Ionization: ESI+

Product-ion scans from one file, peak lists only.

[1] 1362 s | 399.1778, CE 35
Ion m/z: 384.1542, 381.3150, 355.1879, 272.1573, 319.1108, 371.0508, 271.1541, 385.1575, 353.0400, 367.1516, 368.1590, 382.1668, 369.1666, 320.1246, 353.1852, 318.1075, 371.2275, 381.2468
Intensity: 100, 48, 37, 27, 23, 21, 17, 14, 13, 13, 12, 11, 9, 9, 9, 8, 7, 7

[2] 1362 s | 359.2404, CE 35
Ion m/z: 279.1863, 278.1828, 278.1634, 185.1185, 315.1258, 279.1663, 344.0992, 280.1893, 185.1080, 303.1867, 316.1293, 344.0734, 315.1020, 126.0235, 167.1072, 342.1836, 329.0762, 280.1692
Intensity: 100, 92, 47, 39, 31, 25, 20, 19, 14, 9, 6, 6, 6, 6, 4, 4, 4, 3

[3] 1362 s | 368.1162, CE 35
Ion m/z: 288.1470, 345.0769, 327.0655, 345.0501, 203.0747, 328.0729, 346.0839, 327.0405, 289.1712
Intensity: 100, 12, 8, 7, 7, 5, 5, 4, 3

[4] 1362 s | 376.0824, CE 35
Ion m/z: 296.0603, 297.0436
Intensity: 100, 5

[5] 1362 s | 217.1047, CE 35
Ion m/z: 208.0142, 194.9825, 176.9719, 174.1277, 194.0110, 175.1118
Intensity: 100, 43, 38, 6, 4, 3

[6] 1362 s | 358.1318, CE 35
Ion m/z: 278.1538
Intensity: 100

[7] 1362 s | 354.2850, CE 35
Ion m/z: 103.0765, 274.1514, 175.1362, 275.1548, 337.2689, 104.0799
Intensity: 100, 10, 7, 5, 4, 4

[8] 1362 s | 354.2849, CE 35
Ion m/z: 274.1513, 103.0765, 189.0584
Intensity: 100, 20, 3

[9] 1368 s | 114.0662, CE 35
Ion m/z: 86.0331
Intensity: 100

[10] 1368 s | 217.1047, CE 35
Ion m/z: 176.9767, 208.0203, 208.0076, 190.0089, 189.9978, 176.9668, 199.9937, 199.9817, 194.9770, 171.9975, 194.0047, 174.1324, 176.0045, 157.1051, 158.9577, 189.0960, 194.9878
Intensity: 100, 62, 56, 52, 47, 20, 17, 15, 11, 11, 10, 8, 8, 8, 6, 5, 4

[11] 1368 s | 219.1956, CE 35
Ion m/z: 163.1283, 107.0725, 191.0645, 191.0535, 213.9756, 213.9626, 195.9642, 195.9528, 146.1291, 101.0982, 191.1121, 203.1492, 191.1010, 209.0761, 203.1369, 176.9769, 209.0632, 164.1406
Intensity: 100, 34, 16, 14, 11, 11, 11, 9, 9, 9, 8, 8, 8, 7, 7, 7, 6, 5

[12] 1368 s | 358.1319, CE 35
Ion m/z: 279.1862, 275.1549, 275.1356
Intensity: 100, 11, 5

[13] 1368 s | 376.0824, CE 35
Ion m/z: 296.1178, 297.0761
Intensity: 100, 12

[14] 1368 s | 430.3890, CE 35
Ion m/z: 311.2754, 312.2326, 312.2387
Intensity: 100, 4, 4

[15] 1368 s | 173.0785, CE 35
Ion m/z: 131.9328, 130.9695, 148.9807, 149.9441, 131.0886, 132.0838, 132.0066, 145.1046, 154.1263, 155.0771, 166.9920, 150.0176, 154.0901, 108.0437, 114.0565, 149.9647, 149.9836, 156.0692
Intensity: 100, 98, 61, 18, 16, 15, 14, 14, 10, 9, 9, 9, 7, 7, 7, 6, 5, 5

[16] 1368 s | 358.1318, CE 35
Ion m/z: 278.1223
Intensity: 100

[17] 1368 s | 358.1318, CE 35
Ion m/z: 278.1396, 278.1443, 279.1327, 279.0955
Intensity: 100, 27, 6, 3

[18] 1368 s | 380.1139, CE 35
Ion m/z: 300.1659, 301.1692, 301.1474, 352.0948, 352.0669
Intensity: 100, 11, 7, 6, 3

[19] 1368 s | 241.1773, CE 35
Ion m/z: 224.1028, 114.0661, 196.0968, 195.1226, 164.0815, 134.0889, 180.0764, 133.0855, 194.0920, 223.1078, 212.1031, 89.0594, 186.2216, 196.1077, 142.1587, 128.1067, 136.0867, 106.0649
Intensity: 100, 51, 34, 10, 8, 8, 7, 7, 7, 6, 5, 5, 5, 5, 4, 4, 4, 4

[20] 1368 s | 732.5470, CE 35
Ion m/z: 715.5197, 547.3321, 716.5231, 291.2165, 233.1747, 349.2583, 407.3001, 673.3769, 465.3420, 548.3357, 523.3839, 503.3060
Intensity: 100, 49, 15, 12, 11, 11, 10, 8, 7, 5, 4, 4

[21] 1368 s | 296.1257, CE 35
Ion m/z: 211.0365, 277.2160, 279.2317, 183.0415, 250.0892, 278.2199, 212.0401, 254.9975, 296.1256, 237.1096, 277.1428, 279.1435, 277.1797, 273.8460
Intensity: 100, 28, 13, 12, 7, 7, 7, 6, 5, 5, 5, 4, 4, 3

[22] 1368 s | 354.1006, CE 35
Ion m/z: 274.1406, 275.0738
Intensity: 100, 7

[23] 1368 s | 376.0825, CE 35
Ion m/z: 297.1376, 297.1161, 334.1052, 334.0797, 336.1009, 317.2183, 211.0413, 337.1628, 335.1072
Intensity: 100, 52, 12, 7, 5, 4, 4, 4, 3

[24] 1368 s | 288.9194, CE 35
Ion m/z: 265.9033, 203.0703, 220.9347, 288.9189, 283.9139, 243.1203, 271.2056, 271.1692, 266.0685, 106.0862, 193.9984, 204.0738, 247.8935, 248.0582
Intensity: 100, 36, 35, 34, 29, 11, 10, 9, 8, 5, 5, 5, 4, 4

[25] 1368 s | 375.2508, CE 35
Ion m/z: 296.1257, 249.1097, 302.1862, 250.1132, 293.1859, 331.1724, 317.2087, 357.1694, 359.2062, 248.1019, 317.1726, 357.2413, 164.9204
Intensity: 100, 72, 7, 6, 5, 4, 4, 4, 4, 3, 3, 3, 3

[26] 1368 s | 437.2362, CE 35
Ion m/z: 437.2356, 414.0891, 396.0785, 415.0735, 416.2420, 288.9219, 397.0624, 427.7956, 295.3111, 377.2665, 428.2966, 356.9312, 418.2657, 419.2754, 379.2453, 309.3267, 305.2085, 390.8812
Intensity: 100, 5, 5, 4, 4, 4, 4, 3, 3, 3, 2, 2, 1, 1, 1, 1, 1, 1

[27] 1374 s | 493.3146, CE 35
Ion m/z: 213.1598, 493.3136, 381.1884, 309.3265, 243.1205, 295.3108, 282.2792, 471.1725, 421.2194, 195.1491, 281.2952, 424.8370, 211.1440, 430.7640, 382.1918, 413.2360, 475.3011, 489.1820
Intensity: 100, 98, 64, 16, 16, 15, 14, 14, 13, 10, 9, 9, 8, 8, 7, 7, 7, 6

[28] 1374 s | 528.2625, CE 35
Ion m/z: 430.2737, 431.3144, 431.2769, 448.3229, 448.2826, 430.2493, 412.2996, 403.2462, 510.2708
Intensity: 100, 29, 18, 16, 10, 10, 7, 5, 3

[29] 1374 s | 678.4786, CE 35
Ion m/z: 661.4121, 662.4870, 662.4159, 291.2398, 535.3337, 291.2191, 335.2680, 535.2816, 617.4533, 573.4235, 617.3885
Intensity: 100, 24, 16, 13, 10, 7, 7, 6, 5, 5, 5

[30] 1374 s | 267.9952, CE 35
Ion m/z: 226.1590, 244.9789, 189.0545, 136.0618, 267.9952, 262.9892, 249.1850, 225.9116, 249.1120, 226.9687, 226.9119, 249.1483, 225.1268, 209.1324, 209.0788, 244.9225, 243.9219, 221.1535
Intensity: 100, 38, 24, 23, 21, 20, 16, 10, 10, 9, 8, 8, 7, 7, 6, 6, 6, 6

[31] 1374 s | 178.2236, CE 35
Ion m/z: 155.9748, 137.9643, 155.0002, 114.0373, 137.0961, 155.9334, 161.1325, 161.0960, 119.0857, 137.9228
Intensity: 100, 16, 10, 4, 4, 4, 4, 3, 3, 3

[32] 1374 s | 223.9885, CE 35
Ion m/z: 182.9669, 182.9565, 165.0677, 201.9796, 201.9665, 183.9681, 206.0868, 114.0685, 181.0480, 206.0971, 205.1648, 178.0922, 205.1526, 206.1078, 196.1142, 205.1162
Intensity: 100, 90, 10, 8, 7, 5, 5, 5, 5, 5, 4, 4, 4, 3, 3, 3

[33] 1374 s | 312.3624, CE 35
Ion m/z: 312.3475
Intensity: 100

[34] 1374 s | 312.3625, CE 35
Ion m/z: 294.1052
Intensity: 100

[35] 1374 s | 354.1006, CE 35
Ion m/z: 274.0994
Intensity: 100

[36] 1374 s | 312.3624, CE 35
Ion m/z: 312.3132
Intensity: 100

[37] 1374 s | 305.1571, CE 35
Ion m/z: 182.1175, 287.1268, 180.1018, 126.0219, 246.0760, 287.2002, 305.1570, 287.1627, 166.0861, 261.1311, 183.1209, 168.1018, 287.2366, 212.2371, 287.1101, 276.8968, 264.0659, 229.1584
Intensity: 100, 87, 54, 38, 32, 31, 30, 26, 24, 22, 22, 18, 17, 16, 16, 14, 13, 12

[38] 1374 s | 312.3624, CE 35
Ion m/z: 312.3216
Intensity: 100

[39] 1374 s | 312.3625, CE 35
Ion m/z: 312.3332
Intensity: 100

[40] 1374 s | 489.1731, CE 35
Ion m/z: 471.3318, 466.1569, 448.1464, 472.3350, 484.1676, 313.2142, 449.1503, 467.1605, 489.1743, 400.9847, 418.9957, 470.2578, 429.2837, 431.2401, 359.2069, 471.2691, 431.2761, 313.1024
Intensity: 100, 78, 76, 34, 24, 19, 16, 14, 12, 9, 9, 8, 8, 6, 5, 5, 5, 5

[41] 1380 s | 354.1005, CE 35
Ion m/z: 274.0586
Intensity: 100

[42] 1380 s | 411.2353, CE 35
Ion m/z: 339.1886, 295.1387, 339.1625, 171.1412, 337.2633, 337.2371, 340.1921, 242.1140, 296.1635, 319.2518, 340.1656, 296.1422, 242.0983, 319.2282, 295.1775, 169.0500, 172.1439, 205.0872
Intensity: 100, 63, 55, 41, 26, 14, 14, 13, 12, 10, 8, 6, 6, 6, 5, 4, 3, 3

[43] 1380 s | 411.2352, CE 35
Ion m/z: 241.1106, 295.1601, 339.1624, 295.1387, 171.1411, 337.2635, 340.1925, 337.2369, 242.1139, 319.2515, 340.1662, 296.1633, 241.0852, 296.1426, 242.0984, 319.2284
Intensity: 100, 63, 51, 33, 21, 16, 12, 9, 7, 7, 6, 5, 5, 4, 3, 3

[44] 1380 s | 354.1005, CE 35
Ion m/z: 274.0849
Intensity: 100

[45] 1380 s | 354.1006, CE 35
Ion m/z: 274.1198
Intensity: 100

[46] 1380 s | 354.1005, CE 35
Ion m/z: 274.1105, 274.1151
Intensity: 100, 20

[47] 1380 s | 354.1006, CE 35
Ion m/z: 274.1514
Intensity: 100

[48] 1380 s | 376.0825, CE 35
Ion m/z: 296.0362, 297.0735
Intensity: 100, 5

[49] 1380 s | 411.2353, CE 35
Ion m/z: 171.1411, 340.1920, 337.2632, 242.1141, 296.1636, 337.2370, 340.1653, 319.2516, 296.1421, 242.0983, 319.2279, 169.0501, 394.1807, 295.1773, 205.0873, 172.1442, 273.1765
Intensity: 100, 44, 44, 31, 30, 25, 25, 20, 15, 15, 11, 10, 7, 6, 6, 5, 5

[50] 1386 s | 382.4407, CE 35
Ion m/z: 326.3401
Intensity: 100

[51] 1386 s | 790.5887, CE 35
Ion m/z: 773.5627, 591.3582, 774.5660, 291.2165, 349.2581, 407.3002, 465.3422, 233.1747, 731.4188, 523.3840, 581.4265, 647.4369
Intensity: 100, 31, 19, 16, 14, 13, 10, 10, 8, 7, 4, 3

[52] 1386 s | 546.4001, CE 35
Ion m/z: 530.3994, 530.3474, 403.2470, 403.2128, 524.1845, 524.1342, 335.2685, 178.2301, 335.2430, 291.2404, 404.2506, 506.1714, 177.1149
Intensity: 100, 66, 49, 30, 29, 18, 17, 15, 10, 9, 8, 5, 5

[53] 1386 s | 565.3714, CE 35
Ion m/z: 565.3719, 425.2142, 465.2456, 341.3048, 502.3130, 427.2821, 287.1467, 389.2301, 199.0942, 521.3096, 525.1998, 477.2827, 547.3401, 507.3304, 331.1729, 271.1517, 439.1948, 548.3408
Intensity: 100, 23, 18, 16, 10, 10, 9, 6, 5, 5, 5, 5, 5, 4, 4, 4, 4, 4

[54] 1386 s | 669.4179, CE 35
Ion m/z: 669.4185, 597.3227, 419.2258, 557.2935, 283.2632, 598.3296, 331.1730, 611.3406, 287.1467, 435.2206
Intensity: 100, 6, 3, 2, 2, 1, 1, 1, 1, 1

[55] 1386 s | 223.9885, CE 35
Ion m/z: 182.9669, 165.0678, 201.9663, 201.9796, 200.9873, 181.0480, 200.9579, 206.0965, 181.0378, 206.1083, 183.9686, 205.1647, 205.1525, 178.1021, 205.1277, 178.0921, 205.0913
Intensity: 100, 13, 8, 8, 7, 7, 7, 6, 6, 6, 6, 5, 4, 3, 3, 3, 3

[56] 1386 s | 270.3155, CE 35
Ion m/z: 165.0953, 121.0675, 209.1236, 209.1109, 228.1816, 133.0889, 89.0613, 228.1676, 229.8995, 253.1867, 182.1014, 253.2034, 177.1163, 229.8867, 211.1425, 247.8974, 254.1469, 254.1301
Intensity: 100, 51, 44, 37, 31, 29, 27, 26, 22, 21, 19, 18, 15, 14, 13, 12, 7, 7

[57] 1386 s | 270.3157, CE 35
Ion m/z: 165.0954, 121.0674, 209.1107, 209.1234, 133.0890, 228.1816, 228.1674, 253.2034, 253.1868, 254.1300, 89.0613, 254.1469, 252.2403, 239.1422, 177.1073, 183.1056, 247.9096, 247.8970
Intensity: 100, 60, 38, 38, 33, 33, 32, 29, 28, 26, 21, 21, 20, 18, 15, 15, 14, 13

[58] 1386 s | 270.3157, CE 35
Ion m/z: 165.0953, 121.0675, 254.1207, 254.1037, 228.1676, 228.1819, 209.1237, 89.0614, 209.1110, 254.1318, 133.0888, 253.2033, 182.1013, 182.0913, 252.2398, 252.2238, 254.1471, 247.8639
Intensity: 100, 70, 47, 45, 43, 42, 37, 31, 31, 28, 26, 23, 20, 19, 19, 18, 18, 15

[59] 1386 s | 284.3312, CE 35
Ion m/z: 284.3311, 239.1488, 243.8845, 133.0858, 89.0598, 134.0892, 240.1521, 261.8948, 90.0628, 267.1743, 178.1153, 239.1789, 267.1420, 177.1118, 267.2110
Intensity: 100, 10, 4, 2, 2, 2, 2, 1, 1, 1, 1, 1, 1, 1, 1

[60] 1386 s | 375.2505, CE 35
Ion m/z: 249.1096, 296.1255, 302.1861, 293.1858, 285.2692, 357.1692, 250.1133, 359.2061, 284.2670, 331.1717, 358.2482, 248.1024, 292.2014, 295.1726, 209.1280, 357.2414, 357.2045, 357.2771
Intensity: 100, 76, 30, 21, 12, 11, 7, 7, 7, 7, 6, 6, 6, 5, 5, 5, 5, 4

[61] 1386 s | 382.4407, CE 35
Ion m/z: 326.2947, 326.3473, 282.2359, 282.3005, 324.2911, 324.3574
Intensity: 100, 90, 60, 49, 42, 37

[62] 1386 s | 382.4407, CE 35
Ion m/z: 326.3160, 326.3495, 282.2746, 282.2597, 324.3650, 324.3296, 186.1740
Intensity: 100, 77, 55, 46, 38, 37, 35

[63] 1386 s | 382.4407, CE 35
Ion m/z: 326.3433, 326.3307, 282.2967, 282.2818, 324.3121
Intensity: 100, 99, 64, 48, 47

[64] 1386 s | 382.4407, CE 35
Ion m/z: 326.3586, 326.3445, 142.1323, 282.3112, 282.2730, 324.3756
Intensity: 100, 91, 68, 49, 47, 43

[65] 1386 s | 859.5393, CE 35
Ion m/z: 859.5383, 773.4290, 595.3296, 507.2775
Intensity: 100, 5, 1, 1

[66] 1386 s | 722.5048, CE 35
Ion m/z: 705.5135, 705.4337, 706.5163, 291.2400, 706.4381, 579.3628, 335.2683, 291.2193, 661.4829, 579.3047
Intensity: 100, 72, 15, 11, 10, 6, 6, 6, 4, 4

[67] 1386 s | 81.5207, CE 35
Ion m/z: 79.0184, 70.0131, 56.9652, 61.0077
Intensity: 100, 46, 16, 8

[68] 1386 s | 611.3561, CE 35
Ion m/z: 356.0706, 355.0698, 593.3667, 357.0677, 485.3478, 570.2020, 552.2301, 285.0098, 593.4622, 567.3221, 286.0099, 594.3707, 311.2943, 594.4638, 578.1268, 568.3305
Intensity: 100, 81, 47, 39, 25, 21, 16, 15, 14, 12, 9, 9, 5, 4, 4, 3

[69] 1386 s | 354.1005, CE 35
Ion m/z: 274.0850, 275.0601
Intensity: 100, 12

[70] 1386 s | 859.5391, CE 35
Ion m/z: 859.5383, 773.4289, 595.3301
Intensity: 100, 4, 1

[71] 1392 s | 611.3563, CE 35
Ion m/z: 356.0703, 355.0700, 357.0673, 593.3678, 485.3474, 262.2529, 570.2033, 593.4619, 568.3295, 285.0100, 589.1588, 286.0097, 568.6655, 567.3196, 567.9987, 299.0621, 264.2686, 594.1816
Intensity: 100, 80, 44, 41, 23, 19, 15, 15, 14, 14, 14, 11, 10, 10, 9, 9, 7, 7

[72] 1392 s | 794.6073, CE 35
Ion m/z: 735.4876, 611.4996, 736.4966, 653.5491, 612.5037, 734.5141, 502.3296, 749.5034, 291.2316, 736.5595, 478.3295, 654.5536, 780.5502, 508.3764, 750.5072, 504.3428, 526.3282, 781.5553
Intensity: 100, 67, 28, 26, 15, 13, 10, 9, 9, 9, 8, 8, 7, 7, 6, 5, 5, 5

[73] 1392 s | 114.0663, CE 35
Ion m/z: 86.0463
Intensity: 100

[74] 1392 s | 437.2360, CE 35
Ion m/z: 437.2355, 288.9218, 416.2426, 427.7957, 414.0899, 393.2096, 428.2972, 396.0790, 377.2671, 421.3515, 421.3169, 418.2641, 239.1487, 415.0726, 356.9298, 391.2158, 409.2266, 419.2762
Intensity: 100, 6, 5, 4, 3, 3, 2, 2, 2, 2, 2, 1, 1, 1, 1, 1, 1, 1
